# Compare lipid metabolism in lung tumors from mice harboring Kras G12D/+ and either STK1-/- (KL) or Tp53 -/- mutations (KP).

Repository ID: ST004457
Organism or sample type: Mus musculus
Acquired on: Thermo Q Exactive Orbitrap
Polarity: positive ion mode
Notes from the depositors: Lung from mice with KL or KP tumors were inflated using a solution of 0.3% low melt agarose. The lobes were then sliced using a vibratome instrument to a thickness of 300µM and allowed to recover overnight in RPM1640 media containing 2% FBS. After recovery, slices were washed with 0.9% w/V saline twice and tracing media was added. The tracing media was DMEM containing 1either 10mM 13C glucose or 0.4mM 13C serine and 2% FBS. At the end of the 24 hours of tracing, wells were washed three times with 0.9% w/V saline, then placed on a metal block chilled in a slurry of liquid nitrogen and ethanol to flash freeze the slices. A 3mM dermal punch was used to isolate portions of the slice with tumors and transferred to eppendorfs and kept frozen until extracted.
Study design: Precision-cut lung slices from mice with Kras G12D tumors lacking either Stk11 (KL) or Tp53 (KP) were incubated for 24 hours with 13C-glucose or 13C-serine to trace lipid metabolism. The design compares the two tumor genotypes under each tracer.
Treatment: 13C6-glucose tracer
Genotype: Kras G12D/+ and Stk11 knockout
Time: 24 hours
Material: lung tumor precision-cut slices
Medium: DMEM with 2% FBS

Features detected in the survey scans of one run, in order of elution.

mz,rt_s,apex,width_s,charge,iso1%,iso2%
705.535,521,1.2e6,11,-,-,-
744.562,522,1.5e6,7,1,51,28
709.487,523,8.6e6,12,1,48,11
677.460,523,7.5e6,11,1,48,-
675.525,523,1.1e6,6,1,27,8
679.476,523,2.8e6,6,1,44,11
749.517,523,1.5e6,6,1,44,11
657.495,524,1.0e6,6,-,-,-
724.536,524,4.9e6,9,1,50,12
852.705,524,1.2e6,5,1,55,22
746.518,525,2.3e6,7,1,50,17
849.695,525,1.1e6,5,1,58,23
735.502,526,3.0e6,5,1,47,-
730.547,526,2.5e6,6,1,49,15
830.555,526,1.0e6,7,1,56,9
742.547,526,9.4e5,16,1,55,-
543.419,528,8.5e6,5,1,31,6
551.392,528,4.8e6,5,1,36,5
508.377,528,2.4e6,6,1,32,5
565.400,528,1.4e6,6,1,29,6
538.387,528,1.1e6,6,-,-,-
546.437,528,3.7e6,5,1,36,6
511.399,528,2.4e6,5,1,31,-
508.413,529,1.3e6,6,1,30,-
628.195,529,8.1e5,5,1,45,28
780.563,529,9.3e5,6,1,50,-
674.484,530,2.5e6,9,1,49,9
510.392,530,2.0e6,5,-,-,-
679.440,531,1.5e6,10,-,-,-
714.515,532,3.1e6,5,1,51,-
719.471,532,1.0e6,5,1,45,-
501.371,533,8.5e5,5,1,30,-
686.520,535,2.1e6,9,1,45,-
688.536,536,5.3e6,5,1,48,11
693.491,536,4.2e6,5,1,44,10
671.509,536,2.1e6,5,-,-,-
797.599,536,1.2e6,5,1,56,-
760.533,537,8.3e6,5,1,53,15
732.526,538,1.1e6,6,1,47,11
726.551,538,1.1e6,5,1,50,12
629.510,539,1.4e6,5,1,38,8
744.562,539,2.6e6,6,1,49,13
814.604,539,1.9e6,6,1,59,17
749.517,539,1.6e6,6,1,54,13
756.562,541,1.9e6,7,1,51,-
828.539,541,1.1e6,13,1,51,-
658.489,542,1.8e6,5,1,43,-
794.578,542,9.0e5,6,1,54,-
758.578,543,9.9e5,6,1,57,17
588.447,544,2.5e6,6,1,41,10
593.402,544,1.2e6,8,1,44,12
688.500,545,6.3e6,7,1,49,12
693.455,545,3.3e6,8,1,46,9
674.520,545,2.6e6,5,1,47,11
679.476,546,2.0e6,6,1,46,-
811.615,547,2.1e6,5,1,54,15
539.392,547,9.6e5,8,1,35,-
790.523,548,8.2e5,5,1,55,16
737.518,549,1.1e6,10,1,51,13
655.585,549,8.7e6,5,1,44,10
676.500,549,1.2e6,5,1,43,9
730.546,550,8.5e5,5,1,47,-
705.491,550,9.4e5,10,1,49,-
770.578,556,2.8e6,8,1,48,-
552.402,557,9.4e5,6,1,38,10
693.491,557,4.9e6,6,1,52,11
702.515,558,6.6e6,7,1,46,11
688.536,558,6.2e6,5,1,47,12
707.470,558,4.0e6,7,1,45,8
671.509,558,2.1e6,5,1,37,9
601.467,558,9.0e5,5,1,35,-
790.559,558,4.7e6,17,1,48,14
766.583,559,2.1e6,7,1,54,15
812.543,560,8.4e5,48,1,48,-
744.563,561,1.6e6,6,1,48,15
749.518,562,1.2e6,7,1,52,15
595.457,565,8.0e5,8,1,38,-
737.518,567,1.6e6,8,1,45,14
619.614,567,1.1e6,4,1,42,-
700.536,568,4.1e6,9,1,50,11
705.491,568,1.3e6,9,1,47,9
615.483,569,4.4e6,5,1,43,8
637.465,569,1.8e6,5,1,43,11
632.510,569,1.6e6,5,1,37,9
784.594,569,9.8e5,16,1,53,-
788.544,571,5.4e6,6,1,52,-
780.599,572,4.4e6,6,1,55,14
802.582,572,9.1e5,5,1,56,19
702.214,573,8.6e5,5,1,57,35
568.457,574,1.9e6,5,1,36,7
557.209,577,6.7e6,5,1,19,4
676.536,577,1.6e6,8,1,43,14
609.472,577,1.8e6,8,1,42,8
681.491,578,1.2e6,8,1,49,-
644.510,578,1.2e6,20,-,-,-
826.568,580,9.1e5,6,1,50,21
798.609,581,1.3e6,13,1,55,17
852.704,581,1.3e6,56,1,58,-
849.694,581,1.1e6,55,1,56,-
604.434,581,9.3e5,6,1,36,-
823.658,581,1.8e6,4,1,62,21
582.473,582,5.8e6,5,1,41,7
766.583,582,3.3e6,5,1,54,15
604.454,582,1.1e6,5,1,40,10
622.444,582,9.2e5,5,1,38,-
716.568,583,9.2e5,5,1,47,15
721.523,584,8.8e5,5,1,35,-
616.478,585,2.5e6,6,1,40,9
621.434,585,1.2e6,5,-,-,-
816.584,586,9.1e5,26,-,-,-
814.560,587,1.3e6,34,-,-,-
749.553,588,8.4e5,18,1,24,73
803.544,590,4.9e6,4,1,50,13
606.476,590,1.8e6,5,1,35,5
798.588,590,1.0e6,4,1,52,-
532.421,591,1.3e6,5,1,31,-
780.599,592,5.7e6,5,1,60,18
802.581,592,1.5e6,5,1,57,17
716.531,592,1.2e6,7,1,49,-
786.609,592,1.1e6,16,1,59,-
817.582,592,1.0e6,18,-,-,-
812.625,592,3.1e6,10,1,53,17
848.752,594,4.8e6,81,-,-,-
710.557,596,2.5e6,5,1,47,10
948.626,596,1.0e6,7,1,52,26
838.640,596,1.0e6,15,-,-,-
724.536,596,8.4e5,10,1,47,-
746.533,597,4.2e6,30,-,-,-
664.603,602,1.1e6,47,-,-,-
678.470,602,9.2e5,7,1,55,30
730.546,604,1.1e6,7,1,51,-
724.572,605,5.5e6,5,1,52,14
510.452,606,1.8e6,6,1,32,23
657.235,606,1.3e6,5,1,27,-
902.719,606,8.2e5,58,1,64,-
760.533,606,8.8e5,9,-,-,-
738.551,607,2.7e6,9,1,49,10
521.456,609,2.0e6,6,1,37,8
580.433,609,1.7e6,6,1,32,11
749.549,609,9.6e5,9,-,-,-
694.502,610,1.2e6,6,1,45,16
776.232,610,8.7e5,5,-,-,-
797.733,611,1.2e6,75,-,-,-
736.571,611,8.6e5,10,1,50,-
849.755,612,1.6e6,84,-,-,-
822.564,612,1.4e6,8,-,-,-
772.549,612,5.9e6,8,-,-,-
972.784,612,2.1e6,52,-,-,-
848.573,612,9.5e5,6,-,-,-
775.491,612,9.4e5,6,1,45,15
810.528,612,8.1e5,11,-,-,-
968.770,613,3.5e6,55,-,-,-
606.449,613,4.2e6,5,1,33,7
844.739,614,8.3e6,85,1,56,22
814.559,614,1.5e6,12,1,66,-
816.575,614,8.5e5,5,-,-,-
971.781,614,3.7e6,50,-,-,-
774.564,614,2.8e6,15,1,47,-
784.592,614,1.5e6,7,1,55,-
728.566,614,1.4e6,9,1,47,10
830.598,614,1.3e6,7,-,-,-
545.456,614,1.3e6,5,1,40,-
889.498,615,3.4e6,11,-,-,-
969.774,615,2.5e6,50,-,-,-
722.533,615,1.1e6,5,1,40,25
800.624,615,1.0e6,9,-,-,-
630.493,615,1.3e6,14,-,-,-
674.520,615,1.0e6,6,1,51,-
820.548,616,2.3e6,7,1,56,-
799.568,617,9.2e5,6,-,-,-
849.569,618,1.3e6,31,1,51,-
831.598,618,9.9e5,9,1,48,-
747.537,618,2.4e6,37,-,-,-
547.472,619,6.8e6,9,1,39,8
736.512,619,2.7e6,7,1,46,12
719.485,619,1.8e6,7,-,-,-
571.471,619,9.3e5,5,1,39,-
826.639,620,1.8e6,10,1,57,-
855.525,620,1.5e6,6,1,54,-
550.482,620,1.1e6,6,1,30,-
789.548,620,1.0e6,17,-,-,-
873.536,620,8.2e5,5,-,-,-
831.495,620,4.7e6,5,1,60,14
796.548,620,3.4e6,6,1,49,-
890.562,620,1.8e6,6,1,51,-
867.516,621,6.3e6,6,1,64,-
890.501,621,2.0e6,6,-,-,-
752.566,621,5.2e6,7,1,60,-
866.563,621,8.9e5,5,1,45,-
860.543,622,6.1e6,5,1,55,-
843.517,622,3.1e6,5,1,54,-
536.467,622,1.9e6,6,1,35,-
661.512,622,8.3e5,6,1,54,100
825.506,622,6.7e6,5,1,51,14
831.525,622,8.7e5,6,1,56,-
653.485,623,3.0e6,6,1,42,23
650.475,623,3.0e6,6,1,34,17
807.495,623,2.1e6,5,1,55,-
865.498,623,1.7e6,6,1,46,-
807.526,623,1.2e6,5,1,45,-
